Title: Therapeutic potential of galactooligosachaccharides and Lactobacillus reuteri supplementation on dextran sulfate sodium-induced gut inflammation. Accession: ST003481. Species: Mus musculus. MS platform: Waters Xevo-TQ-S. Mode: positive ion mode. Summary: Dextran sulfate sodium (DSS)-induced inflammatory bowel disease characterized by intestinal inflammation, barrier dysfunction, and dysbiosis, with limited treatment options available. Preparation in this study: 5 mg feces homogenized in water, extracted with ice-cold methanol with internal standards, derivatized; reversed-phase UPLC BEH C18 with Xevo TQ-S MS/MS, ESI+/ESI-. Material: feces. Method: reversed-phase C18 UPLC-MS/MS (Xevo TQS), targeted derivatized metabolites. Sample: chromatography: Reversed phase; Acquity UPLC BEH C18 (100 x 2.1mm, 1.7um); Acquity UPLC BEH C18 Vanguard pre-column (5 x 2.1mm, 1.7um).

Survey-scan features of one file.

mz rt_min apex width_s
310.200 0.64 1.5e5 2
310.200 0.78 3.3e5 2
282.100 0.79 4.7e6 2
305.300 0.86 2.6e5 3
305.300 0.97 6.2e3 3
75.800 0.97 3.2e3 1
305.300 1.01 3.7e3 1
298.100 1.01 5.0e3 2
310.200 1.10 1.7e5 10
305.300 1.14 3.7e3 3
282.100 1.17 1.1e5 2
305.300 1.17 8.2e3 3
305.300 1.42 9.2e3 3
